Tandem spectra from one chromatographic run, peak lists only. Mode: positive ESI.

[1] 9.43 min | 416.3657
mass_to_charge = [80.9446, 90.9717, 150.0664, 151.0732, 159.0803, 162.0891, 177.0881, 178.0889, 191.1077, 192.1116, 205.1135, 247.1184, 248.9281, 250.8720, 261.1803, 281.1256, 289.1026, 336.9807, 370.2276, 371.2317, 397.3237, 414.2964, 416.3640]
rel = [18, 8, 9, 100, 11, 7, 7, 6, 23, 7, 7, 6, 6, 8, 7, 6, 8, 5, 8, 9, 5, 11, 100]

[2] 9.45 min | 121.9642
mass_to_charge = [83.0598, 121.9645]
rel = [15, 100]

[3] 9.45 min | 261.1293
mass_to_charge = [138.1034, 150.9874, 202.1323, 231.0307, 261.1292]
rel = [7, 12, 8, 6, 100]

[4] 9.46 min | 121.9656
mass_to_charge = [109.0854, 121.9646]
rel = [7, 100]

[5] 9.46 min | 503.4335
mass_to_charge = [81.0725, 117.0873, 161.1109, 168.0338, 186.0735, 187.8927, 198.1152, 235.1494, 240.2712, 265.1240, 330.2118, 333.2029, 341.1873, 349.2669, 375.2740, 376.2700, 399.2267, 437.1934, 442.9004, 448.3128, 453.2952, 457.2810, 485.4490, 500.4606, 501.2914, 501.3495, 501.3911, 503.4395]
rel = [7, 5, 5, 5, 5, 5, 5, 5, 5, 5, 4, 6, 4, 5, 6, 5, 7, 5, 5, 6, 5, 6, 4, 5, 5, 8, 6, 100]

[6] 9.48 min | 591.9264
mass_to_charge = [85.0991, 109.1014, 112.0798, 209.0694, 227.1983, 255.2267, 256.2355, 273.1821, 283.2672, 291.2163, 310.3150, 311.3124, 327.3260, 340.2820, 355.0773, 436.3967, 543.3803, 570.8461, 587.0198, 588.5616, 588.8899, 588.9209, 589.3491, 589.3943, 589.4447, 589.5551, 590.4039, 591.9266]
rel = [21, 56, 23, 21, 67, 45, 29, 24, 63, 21, 36, 28, 28, 28, 29, 41, 21, 32, 24, 41, 25, 22, 38, 36, 45, 36, 36, 100]

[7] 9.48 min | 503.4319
mass_to_charge = [95.0911, 151.0071, 159.0937, 161.1162, 189.1350, 200.1324, 204.9133, 256.2686, 270.3054, 286.7972, 375.2707, 447.2735, 460.2158, 501.3004, 501.3438, 501.3898, 501.5161, 501.7615, 503.4373]
rel = [6, 4, 6, 6, 7, 6, 6, 6, 4, 6, 5, 4, 4, 6, 10, 8, 6, 5, 100]

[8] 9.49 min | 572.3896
mass_to_charge = [97.0625, 119.0875, 147.0992, 154.1244, 186.1202, 189.1452, 222.1579, 227.1978, 332.2561, 387.2409, 438.7435, 458.2007, 507.2891, 525.2824, 525.3559, 527.3528, 552.5159, 553.3909, 556.4163, 568.9579, 569.3207, 569.4285, 569.5131, 570.4153, 570.5221, 570.5676, 570.8548, 572.3941]
rel = [7, 7, 8, 11, 10, 8, 12, 18, 8, 7, 8, 8, 7, 9, 8, 13, 7, 7, 9, 8, 18, 9, 15, 50, 8, 16, 9, 100]

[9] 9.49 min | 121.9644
mass_to_charge = [121.0758, 121.9655, 122.0709, 122.0926]
rel = [7, 100, 8, 9]

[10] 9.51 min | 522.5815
mass_to_charge = [89.0587, 107.0874, 124.9354, 152.0056, 190.8996, 191.9052, 208.2019, 227.1963, 256.2639, 263.7791, 268.3003, 270.3140, 278.8104, 302.8282, 305.9306, 350.1857, 352.0097, 465.2513, 479.3214, 480.2512, 480.5171, 481.5181, 498.3395, 508.5211, 519.3881, 520.4283, 520.5422, 520.5869]
rel = [16, 11, 18, 17, 11, 17, 22, 17, 26, 22, 17, 15, 15, 15, 15, 13, 18, 15, 64, 15, 100, 15, 22, 20, 15, 18, 17, 23]

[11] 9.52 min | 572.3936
mass_to_charge = [95.0867, 108.0845, 140.0653, 227.1910, 255.2357, 275.2767, 283.2816, 300.1928, 302.2643, 326.2962, 336.0075, 362.3539, 400.2476, 405.1798, 469.2887, 511.4011, 527.3631, 528.9636, 552.5240, 553.4236, 569.3148, 569.4548, 569.5637, 569.8765, 570.4030, 570.4594, 570.5410, 572.3894]
rel = [7, 7, 5, 7, 8, 4, 4, 6, 6, 4, 7, 6, 5, 4, 4, 4, 5, 5, 6, 5, 15, 5, 10, 4, 15, 10, 7, 100]

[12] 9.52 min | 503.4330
mass_to_charge = [85.0950, 98.9835, 122.0135, 173.1060, 174.1127, 187.1157, 191.0670, 201.1401, 210.1887, 268.2961, 287.8228, 334.9781, 349.2631, 352.7865, 391.3504, 399.2328, 419.1466, 445.3554, 457.2908, 460.4584, 464.5228, 486.4135, 500.3291, 500.3701, 501.3381, 501.5108, 501.8066, 503.4360]
rel = [4, 3, 4, 3, 3, 3, 2, 4, 4, 3, 4, 5, 2, 5, 4, 6, 2, 3, 2, 5, 3, 2, 3, 4, 11, 2, 4, 100]

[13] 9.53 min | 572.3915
mass_to_charge = [89.0597, 182.1286, 215.0983, 227.1995, 232.9187, 239.1229, 255.2369, 283.2499, 311.8711, 351.9647, 422.8735, 469.3095, 507.2886, 515.5313, 521.5250, 531.3327, 552.5412, 554.4936, 561.8787, 569.3087, 569.3947, 569.5078, 570.3253, 570.4238, 570.5517, 570.5939, 572.3926]
rel = [18, 13, 7, 12, 7, 11, 8, 7, 8, 7, 14, 9, 11, 7, 7, 8, 7, 8, 13, 9, 15, 9, 16, 35, 12, 18, 100]

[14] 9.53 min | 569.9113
mass_to_charge = [87.0797, 93.8904, 118.0842, 201.1335, 208.1430, 227.1933, 255.1573, 282.2735, 283.2561, 284.2977, 284.8004, 300.2346, 300.2883, 306.2793, 310.3182, 311.3187, 330.2726, 336.9824, 368.3418, 431.2336, 464.5182, 532.5168, 553.4462, 554.4045, 567.4782, 567.8750, 568.3824, 569.9163]
rel = [48, 51, 40, 71, 46, 36, 46, 40, 100, 33, 56, 51, 36, 41, 35, 57, 35, 43, 38, 41, 33, 46, 43, 35, 48, 35, 36, 97]

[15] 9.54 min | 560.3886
mass_to_charge = [98.9834, 123.1151, 124.0876, 126.0665, 190.8971, 203.1007, 226.9508, 228.1975, 282.2799, 295.1514, 310.3072, 330.8384, 331.1683, 348.2245, 425.0717, 515.3096, 516.3201, 521.5741, 558.4879, 558.5355, 560.3887]
rel = [28, 18, 75, 100, 26, 33, 32, 25, 59, 17, 64, 34, 26, 22, 33, 41, 22, 21, 26, 42, 86]

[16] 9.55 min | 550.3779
mass_to_charge = [89.0593, 90.9781, 99.0798, 117.0978, 123.1162, 188.1510, 197.8400, 200.1242, 224.1505, 224.2352, 227.1975, 256.2266, 265.1959, 311.3050, 330.2838, 339.2541, 400.9845, 412.2187, 479.3332, 481.3241, 492.1757, 547.3324, 548.3118, 548.3939, 548.4891, 548.5441, 548.6187, 550.3776]
rel = [12, 9, 8, 8, 11, 7, 9, 8, 7, 7, 6, 7, 9, 7, 7, 7, 7, 7, 9, 9, 7, 8, 10, 11, 10, 7, 8, 100]

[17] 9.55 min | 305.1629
mass_to_charge = [80.0495, 92.0559, 190.0193, 212.2428, 302.9929, 303.1361]
rel = [53, 42, 100, 57, 38, 57]

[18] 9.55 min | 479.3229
mass_to_charge = [87.0409, 98.9834, 115.0741, 116.1076, 116.9917, 130.0999, 214.2516, 228.2313, 256.2612, 267.1694, 284.2923, 310.0755, 311.1350, 313.3368, 339.2881, 341.3561, 342.2152, 421.2258, 431.3496, 438.4715, 462.4885, 465.3716, 476.0241, 476.1784, 476.4252, 477.0205, 477.4251, 479.3261]
rel = [8, 42, 7, 6, 8, 6, 7, 17, 30, 12, 10, 6, 8, 7, 7, 6, 9, 11, 10, 6, 7, 7, 7, 8, 11, 6, 27, 100]

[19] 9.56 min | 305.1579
mass_to_charge = [80.0477, 101.0736, 113.0597, 145.0341, 163.0607, 261.2197, 303.1333, 305.1565]
rel = [5, 8, 11, 7, 6, 5, 8, 100]

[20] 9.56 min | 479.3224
mass_to_charge = [85.0996, 87.0448, 87.0777, 98.9844, 116.9882, 124.9371, 218.1177, 241.9670, 281.2898, 283.1711, 284.2812, 288.1431, 298.2373, 312.3232, 326.3375, 421.2259, 435.3538, 435.5037, 436.3628, 437.3563, 451.7959, 462.4165, 465.3982, 476.4193, 476.4941, 477.3541, 477.4251, 479.3229]
rel = [6, 6, 6, 26, 4, 4, 4, 4, 5, 4, 6, 7, 5, 6, 4, 3, 8, 6, 8, 6, 5, 8, 10, 7, 7, 4, 5, 100]

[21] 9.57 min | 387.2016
mass_to_charge = [80.9461, 135.0880, 177.1089, 222.2157, 226.0340, 296.3272, 304.7272, 319.0954, 329.1234, 340.3494, 341.1916, 371.2173, 385.2461, 385.2967, 385.3581, 387.1968]
rel = [5, 10, 5, 9, 5, 6, 9, 8, 9, 5, 12, 5, 14, 9, 9, 100]

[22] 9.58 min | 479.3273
mass_to_charge = [98.9841, 124.9367, 175.0893, 226.2288, 256.2740, 256.3017, 267.1765, 269.0931, 271.1616, 284.2994, 296.2355, 298.2671, 307.1261, 311.1191, 349.2195, 389.8060, 431.3405, 435.3764, 436.3634, 459.2788, 459.7981, 476.4042, 477.4238, 477.4998, 479.3254]
rel = [36, 9, 5, 4, 5, 4, 12, 4, 5, 6, 4, 5, 4, 3, 6, 5, 7, 10, 6, 5, 3, 3, 4, 4, 100]

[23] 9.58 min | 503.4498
mass_to_charge = [136.0762, 161.1043, 165.0913, 408.8497, 457.2691, 458.2631, 459.3447, 459.4207, 478.3297, 480.4718, 500.3640, 500.3886, 500.4332, 501.3215, 501.3795, 501.4134]
rel = [57, 39, 66, 41, 70, 48, 64, 45, 80, 39, 43, 36, 43, 91, 100, 45]

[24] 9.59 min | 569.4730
mass_to_charge = [81.0290, 101.0593, 171.1073, 178.1563, 203.1241, 227.2146, 265.2677, 280.2685, 282.2930, 283.2872, 284.3044, 300.2879, 301.2963, 310.3073, 313.3347, 327.3372, 351.2444, 447.1772, 534.5373, 549.8638, 551.0190, 557.3917, 565.5589, 565.9747, 566.5767, 567.3738, 567.4686, 569.4745]
rel = [11, 8, 7, 8, 6, 11, 8, 9, 8, 7, 13, 16, 13, 10, 7, 6, 7, 13, 7, 7, 8, 7, 13, 9, 24, 18, 13, 100]

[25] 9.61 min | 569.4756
mass_to_charge = [170.1531, 177.1180, 178.1644, 199.1726, 215.1517, 270.2780, 282.2781, 282.3192, 300.2818, 311.3114, 326.2853, 365.0234, 387.1697, 400.7126, 421.9055, 447.2162, 467.3373, 513.2979, 527.4725, 529.0276, 550.5349, 553.3850, 554.4425, 566.5803, 567.4719, 567.5358, 567.6411, 569.4822]
rel = [9, 9, 5, 6, 6, 7, 13, 8, 9, 9, 8, 6, 6, 5, 5, 8, 8, 15, 5, 6, 8, 7, 5, 11, 7, 10, 12, 100]

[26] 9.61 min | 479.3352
mass_to_charge = [98.9832, 124.9368, 184.1086, 190.9369, 193.1651, 228.2294, 239.1444, 255.2760, 265.1686, 267.1692, 269.9229, 288.0916, 311.1338, 361.2520, 398.9885, 423.2176, 431.3662, 432.3489, 435.3584, 438.8712, 443.2234, 445.0636, 465.3784, 476.4199, 477.3217, 477.3823, 477.4309]
rel = [100, 22, 15, 10, 15, 13, 22, 20, 14, 23, 12, 10, 22, 20, 10, 13, 29, 16, 47, 14, 14, 10, 24, 69, 13, 14, 29]

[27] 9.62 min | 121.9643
mass_to_charge = [121.0452, 121.9648, 122.0914]
rel = [5, 100, 6]

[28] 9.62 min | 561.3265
mass_to_charge = [110.1031, 124.0894, 125.0850, 235.1712, 282.2750, 284.3277, 310.3173, 311.2896, 314.1334, 330.8340, 369.2229, 397.2389, 403.3497, 443.4309, 474.8332, 502.3087, 515.2269, 519.2616, 558.4161, 559.2741, 559.3828, 559.4939, 559.5302, 561.3298]
rel = [5, 9, 14, 8, 19, 7, 7, 7, 4, 6, 8, 7, 7, 6, 8, 5, 6, 6, 8, 5, 100, 6, 17, 89]

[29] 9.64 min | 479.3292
mass_to_charge = [98.9846, 100.9884, 119.9821, 124.9402, 169.1953, 181.9505, 263.2066, 267.1676, 268.1742, 311.1434, 311.2917, 342.7689, 352.9477, 411.0023, 413.2621, 422.3195, 435.3578, 476.3068, 476.4218, 477.3056, 479.3231]
rel = [22, 5, 9, 6, 6, 5, 4, 7, 6, 11, 4, 3, 5, 5, 8, 4, 4, 4, 12, 14, 100]

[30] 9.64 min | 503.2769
mass_to_charge = [149.1360, 161.1007, 190.0164, 193.1919, 225.1374, 248.2157, 284.2711, 323.1533, 341.1876, 368.0437, 375.0327, 430.9900, 450.1897, 457.2770, 500.1371, 500.4136, 501.2866, 501.3367, 501.3784, 503.2836]
rel = [13, 13, 10, 13, 13, 19, 8, 10, 9, 9, 18, 12, 11, 26, 10, 9, 9, 19, 22, 100]

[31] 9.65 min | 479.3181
mass_to_charge = [87.0460, 98.9833, 124.9407, 163.0002, 172.0109, 184.8828, 205.1111, 207.0490, 208.1053, 215.2087, 227.2003, 242.2665, 267.1680, 299.2982, 301.2662, 311.1333, 326.3488, 349.2364, 364.1731, 375.1640, 420.2438, 432.3513, 465.3810, 476.3099, 476.4198, 477.2583, 477.4031, 479.3218]
rel = [6, 35, 5, 5, 3, 5, 3, 3, 5, 5, 3, 4, 12, 4, 4, 7, 4, 4, 4, 3, 4, 8, 4, 5, 7, 5, 3, 100]

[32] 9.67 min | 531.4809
mass_to_charge = [80.9489, 98.0736, 101.0742, 123.1162, 124.9356, 183.1366, 199.1177, 215.1781, 232.0680, 237.1053, 255.1193, 267.0603, 278.2848, 291.2361, 311.2786, 327.0472, 337.2780, 338.0956, 446.1295, 497.0600, 529.3214, 529.3935, 529.4489, 531.4840]
rel = [7, 7, 6, 8, 5, 6, 4, 4, 6, 7, 4, 8, 5, 5, 5, 9, 4, 4, 4, 7, 9, 5, 11, 100]

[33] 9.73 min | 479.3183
mass_to_charge = [98.9838, 267.1733, 308.9509, 311.1369, 336.9748, 411.1323, 431.3125, 433.9850, 435.3793, 458.4315, 462.8033, 465.3535, 476.4846, 477.2428, 477.3128, 477.3392, 479.3247]
rel = [57, 7, 5, 6, 7, 8, 8, 5, 9, 5, 5, 7, 5, 10, 8, 7, 100]

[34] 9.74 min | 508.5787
mass_to_charge = [89.0558, 123.0757, 157.1243, 177.1145, 232.8205, 239.2329, 243.2408, 253.2703, 254.2466, 269.3047, 297.2487, 304.1227, 310.3062, 361.0021, 364.9577, 381.3288, 421.2066, 466.3866, 506.5236, 508.5782]
rel = [5, 5, 4, 5, 8, 4, 6, 4, 9, 4, 6, 5, 3, 5, 4, 4, 4, 4, 19, 100]

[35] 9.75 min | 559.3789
mass_to_charge = [123.1158, 124.0869, 125.0663, 145.0871, 163.1500, 177.1143, 182.1232, 205.1090, 242.2376, 296.1603, 301.2590, 339.3124, 399.2350, 401.2275, 412.9696, 457.2672, 515.3273, 515.3541, 518.9508, 520.2936, 538.5356, 546.6331, 556.4009, 557.3495, 557.4619, 557.5117, 557.5662, 559.3814]
rel = [7, 7, 9, 8, 6, 6, 6, 9, 5, 9, 6, 11, 7, 8, 7, 6, 5, 7, 6, 7, 8, 12, 7, 6, 7, 11, 14, 100]

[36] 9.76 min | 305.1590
mass_to_charge = [91.0525, 164.0433, 176.1015, 212.2415, 213.2299, 288.1488, 296.0333, 303.1440, 303.3064]
rel = [50, 67, 48, 98, 39, 50, 43, 100, 48]

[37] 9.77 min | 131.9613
mass_to_charge = [86.0948, 87.1023, 88.0774, 106.0144, 121.9649, 122.9676]
rel = [15, 9, 9, 11, 100, 7]

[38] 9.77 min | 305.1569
mass_to_charge = [91.0501, 91.9780, 169.0386, 190.0163, 212.2395, 213.2386, 225.2237, 258.0061, 303.1045, 305.1544]
rel = [12, 7, 5, 5, 4, 5, 5, 5, 5, 100]

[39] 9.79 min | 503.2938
mass_to_charge = [123.1135, 124.0837, 133.0861, 171.2054, 178.1183, 186.1123, 301.1565, 306.2576, 375.0264, 376.2669, 393.0075, 399.2300, 444.0183, 457.2738, 459.1779, 463.0005, 485.3106, 493.3504, 500.3382, 501.3150, 501.3680, 501.4497, 503.2898]
rel = [5, 6, 9, 7, 7, 6, 6, 6, 7, 8, 8, 10, 6, 6, 6, 5, 9, 8, 6, 15, 23, 9, 100]

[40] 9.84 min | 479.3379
mass_to_charge = [98.9836, 142.9453, 172.9807, 193.0700, 232.0753, 257.3040, 267.1761, 284.3248, 301.2837, 305.2108, 311.1449, 334.9935, 369.0425, 432.0666, 458.9896, 464.5015, 465.3787, 476.3960, 476.4486, 476.9109, 477.4422]
rel = [97, 50, 45, 38, 32, 42, 28, 45, 40, 45, 38, 45, 40, 63, 33, 42, 43, 48, 100, 47, 32]

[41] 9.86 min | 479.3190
mass_to_charge = [98.9838, 124.9372, 140.9084, 158.9448, 193.9858, 195.1327, 228.2260, 243.2903, 245.2917, 284.6843, 296.2212, 308.9712, 311.1351, 312.0351, 318.1754, 353.1697, 417.2531, 431.3521, 465.2294, 465.4608, 477.2962, 477.3218, 477.3908, 477.4327, 479.3248]
rel = [10, 7, 7, 6, 5, 4, 3, 4, 3, 6, 4, 4, 6, 3, 5, 4, 9, 4, 4, 3, 5, 4, 4, 11, 100]

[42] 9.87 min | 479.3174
mass_to_charge = [98.9830, 100.9854, 116.9821, 124.9365, 169.0750, 201.1386, 226.9426, 240.2298, 267.1425, 267.1738, 270.1626, 305.3690, 308.1204, 311.1317, 312.1382, 345.2905, 381.2986, 418.7109, 431.3455, 435.3648, 436.3307, 459.4168, 465.3956, 476.3356, 476.4164, 477.3248, 477.4007, 479.3202]
rel = [10, 3, 4, 6, 3, 4, 5, 2, 3, 10, 2, 4, 2, 4, 4, 5, 4, 5, 3, 11, 4, 3, 5, 6, 3, 2, 5, 100]

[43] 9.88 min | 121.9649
mass_to_charge = [121.9155, 121.9664, 122.0694, 122.0937]
rel = [4, 100, 8, 9]

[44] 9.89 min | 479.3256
mass_to_charge = [85.0987, 98.9822, 124.9389, 152.1435, 169.0004, 211.0430, 274.9716, 276.0501, 283.1789, 311.1316, 316.2288, 346.1333, 421.1831, 476.4227, 477.2970, 479.3196]
rel = [6, 21, 12, 3, 3, 5, 3, 4, 5, 9, 5, 4, 3, 5, 5, 100]

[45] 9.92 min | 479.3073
mass_to_charge = [98.9850, 135.1160, 182.0991, 186.1263, 267.1663, 284.2925, 311.1389, 371.1421, 417.3732, 465.3807, 477.2393, 477.4315]
rel = [100, 37, 53, 35, 49, 33, 82, 39, 45, 59, 41, 67]

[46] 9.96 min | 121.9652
mass_to_charge = [121.9661, 122.0955]
rel = [100, 6]

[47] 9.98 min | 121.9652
mass_to_charge = [121.0483, 121.9657, 122.0918]
rel = [3, 100, 5]

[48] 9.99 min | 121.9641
mass_to_charge = [92.0415, 103.9622, 121.9652]
rel = [4, 6, 100]

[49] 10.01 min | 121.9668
mass_to_charge = [82.0647, 121.9653]
rel = [3, 100]

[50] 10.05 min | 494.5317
mass_to_charge = [87.0442, 90.9748, 98.9823, 157.1164, 186.9907, 190.8911, 216.0245, 230.9868, 242.2849, 243.2875, 270.2813, 283.9956, 284.3016, 312.9470, 326.3487, 336.8324, 341.8230, 409.4582, 429.0637, 435.2784, 437.0982, 447.3506, 454.3206, 489.9652, 492.2862, 492.3688, 492.5075, 492.5562]
rel = [34, 28, 23, 22, 24, 36, 29, 23, 34, 28, 43, 22, 32, 26, 27, 21, 41, 22, 28, 30, 24, 24, 23, 29, 37, 22, 23, 100]

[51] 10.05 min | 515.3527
mass_to_charge = [180.1060, 234.8190, 315.0258, 349.1154, 351.2282, 411.2769, 422.3751, 434.0860, 435.2600, 435.8504, 513.3731, 513.4193, 513.5231, 515.3470]
rel = [6, 8, 9, 7, 14, 7, 9, 6, 9, 8, 11, 20, 14, 100]

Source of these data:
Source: Homo sapiens
Acquired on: maXis impact HD
Study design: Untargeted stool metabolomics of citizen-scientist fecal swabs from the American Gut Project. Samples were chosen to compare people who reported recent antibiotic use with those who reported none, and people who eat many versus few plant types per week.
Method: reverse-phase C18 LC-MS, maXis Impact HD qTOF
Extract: 90% ethanol-water
Material: stool (fecal swab)
Title: American Gut Phase 1 - Metabolomics
Keywords: human, stool, fecal, metabolome
Repository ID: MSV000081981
